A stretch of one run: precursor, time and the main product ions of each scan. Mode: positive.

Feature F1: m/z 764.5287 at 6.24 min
strong (>30%): 579.535 764.534 623.503

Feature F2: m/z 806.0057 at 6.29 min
strong (>30%): 184.073 785.585 784.586
medium (5-30%): 786.591 747.493 623.499 746.478 622.488
weak (<5%): 781.555 759.569 747.548 185.078 780.556 146.982 125.000 772.478

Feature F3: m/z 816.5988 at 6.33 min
strong (>30%): 816.588 758.568
medium (5-30%): 184.073 675.529
weak (<5%): 576.503 717.527

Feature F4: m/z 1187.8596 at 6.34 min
strong (>30%): 806.560 1187.857 784.584 807.569 785.577
medium (5-30%): 184.072 808.603 808.566 747.488 623.500 748.502 809.582 809.612
weak (<5%): 786.599 782.551 624.512 832.568 746.572 833.592 758.546 831.538 831.578

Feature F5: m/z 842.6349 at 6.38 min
strong (>30%): 784.584
medium (5-30%): 842.627 184.073

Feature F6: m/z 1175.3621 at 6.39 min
strong (>30%): 784.585 1175.350 806.571 785.590 758.566 782.556
medium (5-30%): 808.582 807.569 759.567 184.073 781.534 786.592 780.564 783.562 809.580 747.586 780.533
weak (<5%): 623.512 760.568 748.522 781.568 747.503

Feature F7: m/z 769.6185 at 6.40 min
strong (>30%): 580.538 628.527 184.073
medium (5-30%): 579.534 626.521 752.549 627.527
weak (<5%): 185.075 753.585

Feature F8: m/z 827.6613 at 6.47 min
strong (>30%): 827.662
medium (5-30%): 184.073 769.585 463.328
weak (<5%): 809.650 768.571 185.076 445.324

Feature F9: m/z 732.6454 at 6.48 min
strong (>30%): 184.074 185.077
medium (5-30%): 714.597 125.000
weak (<5%): 730.271

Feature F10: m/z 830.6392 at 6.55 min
strong (>30%): 772.582
medium (5-30%): 184.073 771.491 743.576 647.499
weak (<5%): 813.553

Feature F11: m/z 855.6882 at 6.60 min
strong (>30%): 768.585 855.691
medium (5-30%): 184.074 772.585 797.617 810.616
weak (<5%): 797.587 736.483

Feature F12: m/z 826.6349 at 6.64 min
strong (>30%): 826.624
medium (5-30%): 768.577 184.072 768.598 766.579 808.652
weak (<5%): 808.599 809.543 185.077 770.378 768.644 646.615 542.322 361.280 808.681 727.533 387.283

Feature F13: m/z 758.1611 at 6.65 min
strong (>30%): 184.073
weak (<5%): 125.000 185.075

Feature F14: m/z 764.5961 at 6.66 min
strong (>30%): 764.595
medium (5-30%): 579.534 184.073 186.077 185.077
weak (<5%): 187.081 762.168

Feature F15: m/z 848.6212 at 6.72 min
strong (>30%): 848.615 761.590 788.489
medium (5-30%): 184.073 760.581
weak (<5%): 789.483 790.622 343.194 745.430 185.078 789.604 603.543

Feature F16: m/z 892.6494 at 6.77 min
strong (>30%): 834.604 892.644
medium (5-30%): 793.553 184.074 832.575 526.345 652.533 652.553
weak (<5%): 857.693 810.574 810.618 608.308 707.592 608.296 266.066

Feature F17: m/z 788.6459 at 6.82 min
strong (>30%): 184.073 185.076
medium (5-30%): 186.078 786.090 125.000
weak (<5%): 86.098 525.376

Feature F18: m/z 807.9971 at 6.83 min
strong (>30%): 787.606 786.603 184.073 788.607
medium (5-30%): 625.525 749.510 185.078
weak (<5%): 603.539 507.360 625.552

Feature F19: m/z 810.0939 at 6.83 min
strong (>30%): 184.074
weak (<5%): 808.011 125.000

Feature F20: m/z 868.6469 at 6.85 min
strong (>30%): 810.604
medium (5-30%): 868.653 184.074
weak (<5%): 836.621

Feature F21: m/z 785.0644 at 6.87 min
strong (>30%): 184.073
medium (5-30%): 185.075 782.566
weak (<5%): 785.060 760.582 125.000 761.582

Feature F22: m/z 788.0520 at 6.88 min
strong (>30%): 184.073
medium (5-30%): 185.076
weak (<5%): 125.000 785.090 86.098

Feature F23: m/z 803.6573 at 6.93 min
strong (>30%): 803.654
medium (5-30%): 745.591 184.073
weak (<5%): 743.570 774.599 603.535 744.584 185.075 786.600 219.176 720.590 785.638 787.602 437.315 796.588 797.581 790.538 387.289 662.565 684.500 388.293 785.657

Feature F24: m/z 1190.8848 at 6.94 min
strong (>30%): 1190.876 808.582
medium (5-30%): 786.597 787.598 809.585 184.072
weak (<5%): 774.597 810.590 812.611 834.575 832.621 775.614 797.637 783.572 788.616 787.556 749.496 782.583 1187.059 750.486 1117.718 784.581

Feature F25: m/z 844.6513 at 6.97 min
strong (>30%): 786.600
medium (5-30%): 184.073
weak (<5%): 604.536 745.565

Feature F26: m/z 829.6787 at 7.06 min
strong (>30%): 829.672
medium (5-30%): 184.073 771.609
weak (<5%): 746.595 811.670 185.077 463.325 746.619 773.580 769.586 812.599 827.007 770.476 770.603

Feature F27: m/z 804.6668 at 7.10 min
strong (>30%): 746.605
medium (5-30%): 184.073
weak (<5%): 745.471 621.482 784.601 635.533 663.567

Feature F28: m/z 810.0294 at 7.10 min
strong (>30%): 184.073
medium (5-30%): 750.508 626.510 750.569 626.581 807.655
weak (<5%): 625.520 626.564 749.524 785.652 124.999 604.525 749.567

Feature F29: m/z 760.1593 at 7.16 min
strong (>30%): 184.073
weak (<5%): 125.000 741.628 185.077

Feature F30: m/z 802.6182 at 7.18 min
strong (>30%): 802.618
medium (5-30%): 184.073 385.273 418.308
weak (<5%): 661.552 185.077 744.590 186.077 508.274 784.571 743.560

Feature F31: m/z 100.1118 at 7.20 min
strong (>30%): 55.058 83.088 100.115
weak (<5%): 53.043

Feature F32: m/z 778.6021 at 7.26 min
strong (>30%): 387.290 392.294 637.556
medium (5-30%): 361.275 418.308 510.294
weak (<5%): 760.565 307.302 294.316 389.306 484.282

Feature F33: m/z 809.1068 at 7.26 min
strong (>30%): 625.566 184.072 749.573 624.581
medium (5-30%): 809.100 749.551 748.567 506.355 627.526 667.559 788.592 580.532 750.547 796.622 806.566 146.976 784.617 721.562 721.583 722.560
weak (<5%): 751.545 720.538

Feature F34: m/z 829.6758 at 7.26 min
strong (>30%): 829.669
medium (5-30%): 385.275 184.073 386.276 444.324 445.314 688.581 730.561 445.341 728.564 729.565
weak (<5%): 771.617 688.557 354.271 730.521 687.550 811.575 338.259 187.149 347.351 509.302 125.004

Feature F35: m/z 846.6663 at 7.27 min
strong (>30%): 788.615
medium (5-30%): 184.073

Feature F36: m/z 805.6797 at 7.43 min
strong (>30%): 805.670
medium (5-30%): 184.073
weak (<5%): 747.612 746.600 795.642 796.645 774.656 622.609 664.567 749.527 788.629

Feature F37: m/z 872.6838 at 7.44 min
strong (>30%): 814.632
medium (5-30%): 184.073

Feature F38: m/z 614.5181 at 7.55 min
strong (>30%): 614.516
medium (5-30%): 100.113 579.516 597.456
weak (<5%): 563.334 563.358 266.997 551.555 83.084 281.021 315.278 579.365 316.279 315.293 297.008 579.382 133.085

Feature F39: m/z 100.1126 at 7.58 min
strong (>30%): 55.057 83.087 100.114
weak (<5%): 53.042

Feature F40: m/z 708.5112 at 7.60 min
strong (>30%): 708.512 663.451 607.394
medium (5-30%): 551.323 667.230 495.268
weak (<5%): 439.207 593.528 383.140 651.217 88.111 88.077

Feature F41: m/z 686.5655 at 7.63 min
strong (>30%): 686.576 669.549 339.288 387.289
medium (5-30%): 651.531 313.246
weak (<5%): 651.560 365.306 215.182 189.164 403.294 651.575 147.116 145.098 229.191 171.120 173.125

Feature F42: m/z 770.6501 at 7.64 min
strong (>30%): 752.637 590.583 184.073
medium (5-30%): 572.581 236.237 711.534 629.557 753.588 250.254
weak (<5%): 608.594 565.554 497.380 268.265

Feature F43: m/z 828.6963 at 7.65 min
strong (>30%): 666.638 648.623 184.073 810.672
medium (5-30%): 768.526 630.618 769.559 770.611 264.268
weak (<5%): 807.092 618.600 282.282 632.624 772.618 300.284 647.621 800.525 646.606 725.488 198.087

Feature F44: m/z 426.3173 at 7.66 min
strong (>30%): 426.320
medium (5-30%): 417.310 264.267 222.024 162.947
weak (<5%): 100.117 184.076 374.372 404.320 118.924 136.932 121.100

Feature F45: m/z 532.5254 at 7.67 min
strong (>30%): 532.528 515.410 151.097
medium (5-30%): 329.216 143.015 89.062 515.377
weak (<5%): 133.086 333.304 515.447 161.029 347.330 333.314 403.225 515.329 55.019

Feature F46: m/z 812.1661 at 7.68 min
strong (>30%): 809.645 812.160 184.073 810.653 788.667 787.670
medium (5-30%): 751.579 750.587 652.592 776.596 777.604 626.587 750.560 752.581 628.583 627.580 653.609 185.074
weak (<5%): 630.625 788.709 777.564 627.602

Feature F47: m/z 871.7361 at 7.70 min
strong (>30%): 813.681
medium (5-30%): 871.736 184.073
weak (<5%): 812.568

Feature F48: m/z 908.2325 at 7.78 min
strong (>30%): 908.236 850.667
medium (5-30%): 371.100 355.068 445.120 429.086 281.050 341.021
weak (<5%): 849.656 184.072 266.998 519.143 223.064 297.082 521.116 878.130

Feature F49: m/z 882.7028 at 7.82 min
strong (>30%): 824.652
medium (5-30%): 184.073
weak (<5%): 464.341

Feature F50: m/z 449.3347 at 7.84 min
strong (>30%): 449.332 59.063
medium (5-30%): 419.337 419.300
weak (<5%): 420.311 410.328 189.104 162.953

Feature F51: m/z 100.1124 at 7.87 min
strong (>30%): 55.058 83.088 100.114
weak (<5%): 53.041

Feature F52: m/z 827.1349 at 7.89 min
strong (>30%): 184.072
medium (5-30%): 767.597 797.609 613.600 618.617 125.001
weak (<5%): 643.611 823.656 612.607 86.097 797.633 824.661 600.596

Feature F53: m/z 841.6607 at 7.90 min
strong (>30%): 841.654
medium (5-30%): 184.073 783.575 782.563
weak (<5%): 823.679 185.078 661.614 782.600 643.629 783.537 824.607 219.172 661.652 656.565 781.573 782.536 823.742

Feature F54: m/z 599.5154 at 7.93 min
strong (>30%): 599.508
medium (5-30%): 59.063
weak (<5%): 326.282 564.479 564.524

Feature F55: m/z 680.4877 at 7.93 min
strong (>30%): 663.454
medium (5-30%): 607.395 551.330 495.269 680.480 439.206

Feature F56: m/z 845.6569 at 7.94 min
strong (>30%): 845.662 787.601 787.664
medium (5-30%): 184.072 758.569
weak (<5%): 742.549 786.602 185.075 640.572 801.679 660.611 829.151 786.619

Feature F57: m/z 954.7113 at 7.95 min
strong (>30%): 954.704
medium (5-30%): 823.675 867.648
weak (<5%): 184.072 872.635 813.564 59.064 894.591 888.636 219.178 876.681 853.686

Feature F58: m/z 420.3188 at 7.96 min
strong (>30%): 420.320 325.039
medium (5-30%): 162.946 411.318 264.269 313.001 337.214 322.997 403.152 222.024
weak (<5%): 343.045 319.165 287.153 268.981 129.018 82.067 180.961 149.025 95.087 309.049 166.060 150.025

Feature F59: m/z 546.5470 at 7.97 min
strong (>30%): 546.546 151.097
medium (5-30%): 89.062
weak (<5%): 347.323 133.086

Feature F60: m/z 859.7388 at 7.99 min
strong (>30%): 801.685 859.729
medium (5-30%): 184.073

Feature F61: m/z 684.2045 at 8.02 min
strong (>30%): 684.204
medium (5-30%): 429.090 341.019 355.069 221.084
weak (<5%): 281.051 207.032 400.989 266.998 147.066 651.137 295.102 326.973 324.985 415.042 445.112 73.048

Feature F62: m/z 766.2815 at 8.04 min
strong (>30%): 766.287
medium (5-30%): 100.115 184.076 581.535 492.378 730.597 493.392 630.931
weak (<5%): 468.380 577.529 707.511

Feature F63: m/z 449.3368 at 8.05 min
strong (>30%): 449.337 59.063
medium (5-30%): 366.208 366.179
weak (<5%): 350.339 419.321

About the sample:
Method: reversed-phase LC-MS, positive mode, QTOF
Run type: pooled QC
Title: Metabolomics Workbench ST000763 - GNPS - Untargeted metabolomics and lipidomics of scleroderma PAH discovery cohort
